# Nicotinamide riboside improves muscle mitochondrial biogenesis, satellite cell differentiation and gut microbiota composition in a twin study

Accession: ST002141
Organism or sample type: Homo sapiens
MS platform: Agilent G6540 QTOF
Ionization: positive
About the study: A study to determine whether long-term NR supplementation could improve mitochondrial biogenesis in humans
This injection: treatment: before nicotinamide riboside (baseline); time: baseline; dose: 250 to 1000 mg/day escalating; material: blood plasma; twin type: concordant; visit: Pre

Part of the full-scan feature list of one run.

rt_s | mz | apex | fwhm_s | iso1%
58 | 391.341 | 7.2e2 | 17 | -
58 | 490.225 | 5.9e2 | 2 | -
58 | 426.353 | 5.4e2 | 5 | -
58 | 206.189 | 4.4e2 | 7 | -
58 | 743.604 | 2.1e3 | 5 | -
58 | 751.572 | 1.8e3 | 4 | 49
58 | 753.589 | 1.5e3 | 5 | 45
58 | 745.617 | 1.3e3 | 5 | -
58 | 402.322 | 6.2e2 | 6 | -
58 | 123.098 | 5.9e2 | 8 | -
58 | 334.306 | 4.9e2 | 14 | -
58 | 243.207 | 4.7e2 | 3 | -
58 | 90.935 | 4.5e2 | 5 | -
59 | 199.108 | 2.5e3 | 2 | -
59 | 769.590 | 7.8e2 | 4 | -
59 | 741.588 | 7.4e2 | 4 | -
59 | 770.601 | 6.9e2 | 5 | -
59 | 262.252 | 6.0e2 | 22 | -
59 | 309.298 | 5.2e2 | 14 | -
59 | 245.193 | 5.0e2 | 4 | -
59 | 774.600 | 4.6e2 | 3 | -
60 | 343.295 | 1.8e3 | 5 | -
60 | 448.198 | 1.2e3 | 4 | -
60 | 143.119 | 1.0e3 | 18 | -
60 | 504.164 | 8.3e2 | 2 | -
60 | 229.198 | 8.2e2 | 9 | -
60 | 363.310 | 6.7e2 | 35 | -
60 | 488.190 | 6.7e2 | 2 | -
60 | 122.054 | 6.2e2 | 16 | -
60 | 665.461 | 4.9e2 | 4 | -
60 | 764.562 | 4.1e2 | 4 | -
60 | 708.498 | 3.9e2 | 10 | -
60 | 432.347 | 1.9e3 | 4 | -
60 | 812.614 | 1.9e3 | 2 | -
60 | 433.350 | 9.8e2 | 2 | -
60 | 109.076 | 8.2e2 | 16 | -
60 | 157.134 | 6.8e2 | 7 | -
61 | 144.138 | 2.3e3 | 3 | -
61 | 723.541 | 2.0e3 | 6 | -
61 | 245.096 | 1.3e3 | 2 | -
61 | 828.436 | 7.5e2 | 7 | -
61 | 590.452 | 7.2e2 | 5 | -
61 | 743.536 | 5.8e2 | 4 | -
62 | 1432.155 | 9.5e2 | 4 | 104
62 | 740.521 | 6.6e2 | 6 | -
62 | 173.164 | 6.5e2 | 4 | -
62 | 793.469 | 6.4e2 | 5 | -
62 | 1461.141 | 6.2e2 | 5 | 100
62 | 800.479 | 4.9e2 | 3 | -
62 | 328.212 | 4.0e2 | 6 | -
62 | 208.135 | 3.9e2 | 7 | -
62 | 699.543 | 1.9e3 | 7 | 54
62 | 1402.111 | 9.4e2 | 4 | 100
62 | 1431.138 | 4.7e2 | 3 | -
63 | 227.128 | 1.1e3 | 3 | -
63 | 779.536 | 7.9e2 | 4 | -
63 | 1392.126 | 7.6e2 | 4 | 57
63 | 707.491 | 7.4e2 | 23 | -
63 | 792.463 | 6.6e2 | 4 | -
63 | 102.066 | 6.3e2 | 2 | -
63 | 185.077 | 4.9e2 | 6 | -
63 | 1486.135 | 4.1e2 | 2 | -
63 | 730.031 | 4.1e2 | 3 | -
63 | 124.999 | 1.0e3 | 6 | -
63 | 374.289 | 7.8e2 | 6 | -
63 | 829.678 | 4.7e2 | 11 | -
63 | 199.182 | 4.6e2 | 6 | -
63 | 273.220 | 4.3e2 | 4 | -
63 | 794.469 | 4.1e2 | 4 | -
64 | 180.066 | 2.5e3 | 3 | 14
64 | 418.207 | 1.6e3 | 3 | -
64 | 1378.108 | 1.6e3 | 4 | 82
64 | 1376.092 | 1.2e3 | 4 | -
64 | 739.516 | 1.1e3 | 8 | -
64 | 408.328 | 5.8e2 | 6 | -
64 | 1390.111 | 4.5e2 | 3 | 89
64 | 131.161 | 4.0e2 | 2 | -
65 | 394.206 | 8.6e2 | 5 | -
65 | 356.191 | 7.2e2 | 4 | -
65 | 113.107 | 5.4e2 | 6 | -
65 | 1350.073 | 5.2e2 | 4 | 74
65 | 484.396 | 5.0e2 | 5 | -
65 | 219.989 | 4.6e2 | 8 | -
65 | 711.538 | 4.1e2 | 9 | -
65 | 382.260 | 2.4e3 | 4 | 35
65 | 408.368 | 2.4e3 | 152 | -
65 | 248.168 | 2.3e3 | 3 | -
65 | 724.543 | 8.0e2 | 9 | -
65 | 562.422 | 7.3e2 | 5 | -
65 | 513.817 | 6.0e2 | 15 | -
65 | 231.142 | 4.3e2 | 4 | -
65 | 528.438 | 4.1e2 | 5 | -
65 | 153.138 | 4.1e2 | 15 | -
65 | 764.426 | 4.0e2 | 5 | -
65 | 753.520 | 3.9e2 | 4 | -
66 | 380.337 | 2.0e3 | 43 | -
66 | 688.542 | 1.4e3 | 7 | -
66 | 432.311 | 1.4e3 | 4 | -
66 | 131.063 | 1.1e3 | 4 | -
66 | 713.499 | 1.0e3 | 5 | 55
